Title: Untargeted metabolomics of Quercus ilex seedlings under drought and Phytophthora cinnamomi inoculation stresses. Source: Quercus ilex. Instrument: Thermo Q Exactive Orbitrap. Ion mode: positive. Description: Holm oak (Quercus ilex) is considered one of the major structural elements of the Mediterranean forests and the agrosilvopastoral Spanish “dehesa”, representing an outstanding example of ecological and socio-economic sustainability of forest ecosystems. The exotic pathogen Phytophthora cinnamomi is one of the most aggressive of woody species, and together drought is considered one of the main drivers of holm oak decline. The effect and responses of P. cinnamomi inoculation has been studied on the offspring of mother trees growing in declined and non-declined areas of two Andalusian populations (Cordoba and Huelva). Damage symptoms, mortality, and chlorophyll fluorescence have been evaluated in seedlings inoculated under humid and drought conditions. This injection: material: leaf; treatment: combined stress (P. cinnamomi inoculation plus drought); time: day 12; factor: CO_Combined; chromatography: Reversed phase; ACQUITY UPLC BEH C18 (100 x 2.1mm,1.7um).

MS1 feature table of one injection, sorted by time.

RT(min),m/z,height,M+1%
6.73,441.2085,1.6e6,27
6.73,423.2343,5.0e6,25
6.73,203.1791,4.1e6,17
6.73,501.2296,3.0e6,21
6.73,237.1479,2.0e6,23
6.73,200.1640,1.8e6,-
6.73,221.1896,1.5e6,-
6.74,153.1270,5.0e6,12
6.74,350.2166,1.8e6,27
6.74,333.1901,1.6e6,-
6.74,391.1718,2.7e6,20
6.74,273.0751,2.6e6,16
6.74,553.1880,1.3e6,29
6.75,129.0543,2.3e6,-
6.76,151.1114,9.2e6,13
6.76,149.0957,1.9e6,-
6.76,667.2346,1.5e6,39
6.76,125.0958,1.4e6,-
6.76,229.1195,1.1e7,13
6.76,467.1878,2.2e6,23
6.76,464.3085,2.0e6,23
6.76,442.3265,1.4e6,26
6.77,835.3130,1.8e6,49
6.77,555.2764,1.2e6,29
6.78,196.0025,5.5e6,5
6.79,459.2190,4.2e6,23
6.79,233.1506,1.9e6,15
6.79,495.1616,1.3e6,27
6.79,213.1844,7.8e6,14
6.79,211.1687,1.8e6,16
6.79,513.1933,1.4e6,33
6.79,417.2813,1.3e6,24
6.79,251.1611,1.3e6,-
6.79,276.2528,1.2e6,-
6.79,377.2891,1.2e6,-
6.80,158.1536,2.9e6,11
6.80,545.2558,3.8e6,29
6.80,311.1483,2.9e6,18
6.80,689.3856,2.3e6,38
6.81,505.3514,2.6e6,30
6.81,469.3301,2.4e6,36
6.81,689.4921,1.5e6,41
6.81,540.3019,1.3e6,-
6.81,476.3276,5.0e6,-
6.81,334.2588,2.2e6,39
6.81,361.2941,1.9e6,29
6.81,523.2741,1.2e6,30
6.82,379.3046,4.5e6,20
6.82,595.1434,3.9e6,29
6.82,486.8625,2.0e6,22
6.82,307.2626,1.5e6,-
6.83,481.3021,2.2e6,51
6.83,479.7984,1.9e6,90
6.83,475.8711,1.9e6,18
6.83,167.0699,1.6e6,-
6.83,103.0704,1.5e6,-
6.83,922.7042,1.3e6,48
6.83,617.1252,1.5e6,42
6.84,469.2034,3.0e6,25
6.86,483.1827,3.6e6,23
6.86,177.1634,2.6e6,15
6.86,537.1933,2.6e6,28
6.86,195.1740,1.9e6,15
6.86,545.1620,1.7e6,29
6.87,225.1481,6.7e6,12
6.87,497.1983,4.4e6,27
6.87,209.1143,1.9e6,-
6.87,455.2242,1.6e6,23
6.87,655.1645,1.3e6,37
6.88,588.3003,4.1e6,33
6.88,413.2138,2.5e6,21
6.88,415.1954,2.4e6,23
6.88,433.2059,2.3e6,28
6.88,151.1114,1.6e6,-
6.88,244.1903,3.2e6,14
6.88,305.1140,2.5e6,38
6.88,571.2736,2.1e6,31
6.88,397.1848,1.6e6,22
6.88,533.1280,1.4e6,28
6.89,555.1098,1.3e6,25
6.89,272.2215,3.2e6,16
6.89,291.1197,2.3e6,16
6.89,163.1114,2.0e6,13
6.89,283.1535,1.8e6,19
6.89,211.0962,1.5e6,-
6.89,499.2147,1.5e6,29
6.90,641.2556,5.6e6,37
6.90,233.1168,2.5e6,14
6.90,604.4031,1.4e6,33
6.91,423.2344,2.3e6,29
6.91,543.2401,2.4e6,27
6.91,647.1358,2.3e6,32
6.91,625.1540,2.1e6,37
6.91,561.1566,1.8e6,27
6.91,275.0908,1.3e6,18
6.92,455.1878,6.8e6,21
6.92,521.1619,2.3e6,25
6.92,545.1981,2.2e6,27
6.93,226.1796,2.3e6,13
6.93,267.1561,1.4e6,-
6.93,383.1668,2.6e6,19
6.94,595.1433,1.3e6,35
6.95,617.1254,1.3e6,34
6.95,129.0543,2.3e6,-
6.96,153.1270,2.2e6,-
6.96,243.1351,1.3e6,-
6.96,221.1532,3.0e6,16
6.97,269.0853,2.6e6,26
6.97,537.1726,2.0e6,31
6.98,516.2431,7.5e6,29
6.98,145.0856,3.5e6,9
6.98,335.1330,3.5e6,15
6.98,349.1487,2.3e6,17
6.98,177.1634,1.6e6,-
6.98,683.2662,1.6e6,41
6.98,439.2293,2.9e6,24
6.98,397.2190,2.4e6,23
6.98,546.2536,2.2e6,21
6.98,191.0910,1.6e6,-
6.98,195.1740,1.5e6,-
6.99,251.1613,1.0e7,14
6.99,193.1584,5.4e6,15
6.99,485.1984,4.2e6,22
6.99,211.1688,4.0e6,13
6.99,175.1478,2.5e6,14
6.99,833.2976,1.7e6,55
6.99,246.2059,1.6e6,-
7.00,469.2036,5.9e6,22
7.00,464.2481,1.3e6,24
7.01,1040.7439,4.7e6,58
7.01,567.2400,3.4e6,24
7.01,528.8581,3.1e6,49
7.03,351.1408,2.2e6,20
7.03,277.1769,1.2e6,-
7.04,193.1196,5.3e6,10
7.05,231.1351,5.8e6,14
7.05,641.2556,3.2e6,32
7.05,291.1198,1.3e6,-
7.05,523.2140,5.4e6,25
7.05,553.2245,1.5e6,31
7.06,549.2295,1.8e6,29
7.06,399.2709,3.7e6,-
7.07,237.1457,1.0e7,13
7.07,215.1638,6.4e6,12
7.07,137.1322,4.5e6,13
7.07,533.1891,2.0e6,27
7.07,317.1953,1.3e6,19
7.07,244.0957,1.8e6,22
7.08,385.2916,1.9e6,21
7.08,545.3285,6.7e6,30
7.10,221.1532,2.9e6,17
7.11,401.2866,9.9e6,21
7.11,393.1875,2.5e6,21
7.11,243.1351,1.7e6,13
7.11,423.2344,1.5e6,23
7.11,379.3047,1.4e6,22
7.11,413.2138,1.4e6,22
7.11,343.2837,1.3e6,22
7.13,191.1038,6.9e6,10
7.13,125.9860,5.4e6,4
7.13,259.0960,1.9e6,14
7.13,555.2766,1.3e6,28
7.13,169.1219,2.0e6,11
7.14,151.1114,3.6e6,12
7.14,214.0892,2.0e6,12
7.15,433.2060,5.9e6,22
7.15,649.2818,5.5e6,36
7.15,597.2894,4.4e6,33
7.15,318.1219,4.0e6,34
7.15,397.1849,3.4e6,20
7.16,251.0854,8.8e6,22
7.16,614.3160,7.3e6,31
7.16,415.1954,4.5e6,25
7.16,516.1277,1.5e6,26
7.16,947.4078,1.4e6,47
7.16,253.1430,1.4e6,-
7.16,379.1744,1.3e6,19
7.16,123.1165,4.2e6,-
7.16,291.0382,1.8e6,-
7.16,501.1724,1.5e6,28
7.16,237.1844,1.2e6,-
7.17,267.1562,1.4e6,-
7.18,441.2453,1.7e6,28
7.18,385.2917,6.7e6,21
7.18,383.2761,5.5e6,22
7.18,363.3097,1.7e6,-
7.20,439.2294,3.1e6,22
7.20,469.2034,6.8e6,23
7.21,225.1090,1.3e6,-
7.23,513.2297,1.4e6,31
7.23,529.2609,1.3e6,31
7.23,531.2193,1.2e6,27
7.24,545.3285,1.1e7,29
7.24,533.1894,6.6e6,-
7.24,525.3624,2.1e6,-
7.24,480.2430,1.1e7,23
7.24,295.1019,7.0e6,13
7.24,244.0957,5.6e6,24
7.24,123.1165,4.0e6,9
7.24,265.1041,3.9e6,14
